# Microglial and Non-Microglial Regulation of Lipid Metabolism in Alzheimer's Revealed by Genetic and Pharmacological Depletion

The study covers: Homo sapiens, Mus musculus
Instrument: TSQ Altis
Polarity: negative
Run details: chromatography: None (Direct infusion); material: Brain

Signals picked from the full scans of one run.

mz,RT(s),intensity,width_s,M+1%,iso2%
993.9,38,2.2e4,5,-,-
999.5,38,1.8e4,3,-,-
709.4,39,1.2e5,14,-,-
864.5,39,1.1e5,10,-,-
732.6,39,8.9e4,7,-,-
868.5,39,8.7e4,21,-,-
853.0,39,7.4e4,8,-,-
618.5,39,6.1e4,12,-,-
677.1,39,6.0e4,7,-,-
954.8,39,5.7e4,10,-,-
930.4,39,5.4e4,17,83,-
873.7,39,5.3e4,6,-,-
616.8,39,4.9e4,8,-,-
909.4,39,4.8e4,14,-,-
872.8,39,4.7e4,5,-,-
695.6,39,4.5e4,7,-,-
913.3,39,4.3e4,10,-,-
933.6,39,4.0e4,14,-,-
910.9,39,3.9e4,10,-,-
956.5,39,3.7e4,12,-,-
972.6,39,3.7e4,7,-,-
971.3,39,3.5e4,9,-,-
975.8,39,3.0e4,8,-,-
980.1,39,2.3e4,6,-,-
644.1,40,8.6e4,4,-,-
733.3,40,8.3e4,6,-,-
704.3,40,7.9e4,17,-,-
849.6,40,7.8e4,10,-,-
682.2,40,6.5e4,19,-,-
697.2,40,6.4e4,3,-,-
673.0,40,5.9e4,7,-,-
608.8,40,5.9e4,18,-,-
605.2,40,5.4e4,5,-,-
612.2,40,4.9e4,6,-,-
978.4,40,4.9e4,5,-,-
940.6,40,4.6e4,7,-,-
912.6,40,4.5e4,10,-,-
642.1,40,4.2e4,3,-,-
627.5,40,3.5e4,12,-,-
999.1,40,3.3e4,7,-,-
969.4,40,2.9e4,7,-,-
806.5,41,2.0e5,11,-,-
848.6,41,8.5e4,6,-,-
800.6,41,8.5e4,8,-,-
914.5,41,8.4e4,7,56,-
889.4,41,7.8e4,12,-,-
881.8,41,7.2e4,6,-,-
653.9,41,7.0e4,8,-,-
705.0,41,7.0e4,9,-,-
671.6,41,6.6e4,5,-,-
705.9,41,5.7e4,6,-,-
906.6,41,5.6e4,17,-,-
953.8,41,5.5e4,7,-,-
651.9,41,5.3e4,6,-,-
899.0,41,4.8e4,9,-,-
916.3,41,4.6e4,11,-,-
635.9,41,4.6e4,6,-,-
662.9,41,4.0e4,6,59,-
966.5,41,3.5e4,10,-,-
937.2,41,3.4e4,9,-,-
797.5,42,1.7e5,14,-,-
784.0,42,1.2e5,4,-,-
715.5,42,8.2e4,9,-,-
681.3,42,8.0e4,8,-,-
714.9,42,7.0e4,6,-,-
674.4,42,6.9e4,18,-,-
623.9,42,6.9e4,6,-,-
831.0,42,6.0e4,6,-,-
861.1,42,5.0e4,10,-,-
851.4,42,4.7e4,7,-,-
706.9,42,4.7e4,8,-,-
897.6,42,3.8e4,4,-,-
992.4,42,3.4e4,10,-,-
935.8,42,3.4e4,5,-,-
984.8,42,3.2e4,7,-,-
973.2,42,2.9e4,10,-,-
925.3,42,2.4e4,4,-,-
741.3,42,8.2e4,11,-,-
787.5,42,7.5e4,6,-,-
645.8,42,6.4e4,9,-,-
617.3,42,5.1e4,10,-,-
869.1,42,4.9e4,6,-,-
975.2,42,3.8e4,2,94,-
995.2,42,2.5e4,11,-,-
693.0,43,7.8e4,4,-,-
631.1,43,7.5e4,14,-,-
627.1,43,6.2e4,10,-,-
653.1,43,6.2e4,13,-,-
640.8,43,4.8e4,6,-,-
929.3,43,4.6e4,17,-,-
855.3,43,4.2e4,16,-,-
875.2,43,4.2e4,12,-,-
782.1,43,4.2e4,9,-,-
901.3,43,3.8e4,13,-,-
942.8,43,3.6e4,7,-,-
923.6,43,3.4e4,10,-,-
998.2,43,3.0e4,11,-,-
707.3,44,6.5e4,11,-,-
853.5,44,6.1e4,15,-,-
633.6,44,5.0e4,13,-,-
649.9,44,4.7e4,9,-,-
662.4,44,4.4e4,16,-,-
953.6,44,4.2e4,17,-,-
903.4,44,3.9e4,14,-,-
950.9,44,3.9e4,6,-,-
983.4,44,3.5e4,8,-,-
939.1,44,3.0e4,4,-,-
949.8,44,2.7e4,5,-,-
658.4,45,8.8e4,10,-,-
610.7,45,5.6e4,12,-,-
630.4,45,5.5e4,4,-,-
912.2,45,4.7e4,17,-,-
624.9,45,4.6e4,14,-,-
966.2,45,3.3e4,6,-,-
698.5,46,7.5e4,15,-,-
813.7,46,7.5e4,5,-,-
677.4,46,7.4e4,6,-,-
659.1,46,6.7e4,21,-,-
691.1,46,6.1e4,10,-,-
680.9,46,5.8e4,12,-,-
615.5,46,5.3e4,5,-,-
913.9,46,5.3e4,9,-,-
988.9,46,5.1e4,5,-,-
606.5,46,5.0e4,14,-,-
958.5,46,4.8e4,23,-,-
898.1,46,4.5e4,2,-,-
908.0,46,4.4e4,13,-,-
604.8,46,3.8e4,7,-,-
804.8,47,1.0e5,6,-,-
799.9,47,9.9e4,9,-,-
830.6,47,8.8e4,6,-,-
663.2,47,6.3e4,10,-,-
605.6,47,5.8e4,13,-,-
632.0,47,4.8e4,12,-,-
996.6,47,3.9e4,15,-,-
929.7,47,2.8e4,3,-,-
708.9,47,1.2e5,6,-,-
736.4,47,9.5e4,12,-,-
619.5,47,7.7e4,10,-,-
735.4,47,7.6e4,18,-,-
628.5,47,6.2e4,14,-,-
740.9,47,6.1e4,6,-,-
646.6,47,6.1e4,18,-,-
614.7,47,4.5e4,6,-,-
897.2,47,3.7e4,10,-,-
731.4,48,1.1e5,9,-,-
741.6,48,7.7e4,14,-,-
638.4,48,6.7e4,14,-,-
951.9,48,3.6e4,6,-,-
874.9,48,2.8e4,7,-,-
819.1,49,5.7e4,6,-,-
982.3,49,4.8e4,10,-,-
606.9,49,4.4e4,8,-,-
637.7,49,3.8e4,17,-,-
904.0,49,3.6e4,5,-,-
979.6,50,3.8e4,8,-,-
973.2,50,3.2e4,5,-,-
622.3,51,6.7e4,16,-,-
658.1,51,6.0e4,8,-,-
720.8,51,5.9e4,4,-,-
690.9,51,5.5e4,4,-,-
667.5,51,3.9e4,20,-,-
732.4,51,1.1e5,27,-,-
655.5,52,5.9e4,5,-,-
647.4,52,4.7e4,11,-,-
612.6,52,3.7e4,5,-,-
917.8,52,2.5e4,5,-,-
604.4,53,4.3e4,6,-,-
911.0,53,3.5e4,10,-,-
962.2,53,3.2e4,8,-,-
922.6,54,4.3e4,9,-,-
964.0,54,3.5e4,8,-,-
633.1,55,5.7e4,21,-,-
624.3,55,5.2e4,11,-,-
940.7,55,3.3e4,6,-,-
806.8,55,1.9e5,5,-,-
851.6,55,6.5e4,14,-,-
628.1,55,6.0e4,20,-,-
662.8,55,4.6e4,4,-,-
996.9,55,4.1e4,4,-,-
861.8,56,9.2e4,6,-,-
928.5,56,5.7e4,6,-,-
909.7,56,4.5e4,14,-,-
994.8,56,2.9e4,6,-,-
662.0,57,4.6e4,11,-,-
679.8,58,6.4e4,7,-,-
